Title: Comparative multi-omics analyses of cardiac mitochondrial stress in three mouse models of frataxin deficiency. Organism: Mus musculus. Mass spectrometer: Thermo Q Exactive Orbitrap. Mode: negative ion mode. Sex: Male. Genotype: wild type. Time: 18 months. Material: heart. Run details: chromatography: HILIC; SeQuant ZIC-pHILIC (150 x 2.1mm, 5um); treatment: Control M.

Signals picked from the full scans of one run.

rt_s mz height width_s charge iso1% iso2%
510 187.038 1.2e4 14 - - -
511 147.066 7.6e4 14 - - -
511 125.900 3.0e4 7 - - -
511 211.082 2.5e4 11 - - -
511 304.955 2.1e4 14 - - -
511 159.041 1.8e4 15 - - -
511 195.041 1.6e4 11 - - -
512 152.002 1.1e5 18 - - -
512 139.023 2.1e4 9 - - -
512 123.028 2.1e4 52 - - -
512 140.072 1.7e4 17 - - -
512 211.097 1.6e4 10 - - -
513 121.944 4.0e4 25 - - -
513 152.023 3.5e4 21 - - -
513 206.974 2.7e4 16 - - -
513 225.926 2.1e4 11 - - -
513 108.020 2.0e4 16 - - -
513 191.010 1.8e4 9 - - -
513 270.047 1.7e4 7 - - -
513 85.004 1.7e4 17 - - -
513 172.025 1.4e4 16 - - -
515 204.000 9.6e4 20 - - -
515 222.952 7.8e4 17 - - -
515 169.017 7.3e4 14 - - -
515 228.084 2.9e4 9 - - -
516 94.972 9.4e4 225 - - -
516 263.116 3.8e4 11 - - -
516 149.988 3.4e4 9 - - -
516 237.008 3.2e4 26 - - -
516 168.066 2.4e4 91 - - -
516 128.018 1.9e4 33 - - -
516 225.994 1.9e4 12 - - -
517 213.013 5.8e4 11 - - -
517 139.051 4.5e4 118 - - -
517 290.136 4.0e4 10 - - -
517 286.024 3.7e4 7 - - -
517 377.966 3.4e4 15 - - -
517 148.970 3.0e4 15 - - -
517 309.015 2.3e4 11 - - -
517 119.025 2.1e4 57 - - -
517 196.025 1.6e4 23 - - -
517 258.984 1.5e4 6 - - -
517 154.034 1.4e4 12 - - -
517 208.054 1.3e4 5 - - -
518 152.029 1.1e5 21 - - -
518 283.028 1.1e5 27 1 18 -
518 374.992 8.6e4 27 - - -
518 359.014 8.3e4 27 1 24 -
518 213.124 7.6e4 12 - - -
518 210.038 5.2e4 11 - - -
518 441.017 5.0e4 12 - - -
518 286.003 4.4e4 18 - - -
518 361.989 4.2e4 16 - - -
518 150.042 2.8e4 48 - - -
518 139.040 2.6e4 25 - - -
518 128.040 2.0e4 10 - - -
518 459.970 2.0e4 11 - - -
518 256.996 1.9e4 28 - - -
518 236.992 1.8e4 21 - - -
518 122.036 1.4e4 14 - - -
520 273.145 3.2e4 11 - - -
520 241.217 2.8e4 12 - - -
520 456.995 2.5e4 26 - - -
520 147.963 1.4e4 6 - - -
520 368.005 1.3e4 6 - - -
521 181.050 1.5e4 17 - - -
521 277.144 1.4e4 10 - - -
522 154.025 4.1e4 16 - - -
522 100.012 2.1e4 23 - - -
522 157.025 1.6e4 11 - - -
523 195.044 5.6e4 12 - - -
523 150.001 5.0e4 31 - - -
523 188.056 2.0e4 34 - - -
523 216.992 1.8e4 6 - - -
523 145.041 1.7e4 57 - - -
523 186.041 1.5e4 21 - - -
523 232.046 1.3e4 10 - - -
525 130.042 4.5e4 34 - - -
525 460.111 2.5e4 20 - - -
525 110.044 1.6e4 27 - - -
526 127.001 1.3e5 92 - - -
526 89.049 3.4e4 16 - - -
526 177.047 2.0e4 44 - - -
526 381.082 2.0e4 11 - - -
526 175.051 2.0e4 81 - - -
526 305.096 1.8e4 5 - - -
526 186.002 1.7e4 5 - - -
526 169.025 1.6e4 17 - - -
526 106.041 1.5e4 22 - - -
526 197.045 1.4e4 15 - - -
527 89.046 1.2e5 9 - - -
527 155.010 6.8e4 14 - - -
527 154.026 4.6e4 42 - - -
527 112.023 2.9e4 102 - - -
527 125.900 2.5e4 7 - - -
527 175.025 2.3e4 17 - - -
527 302.051 2.3e4 11 - - -
527 191.010 1.6e4 6 - - -
527 135.056 1.5e4 17 - - -
528 187.072 5.1e4 16 - - -
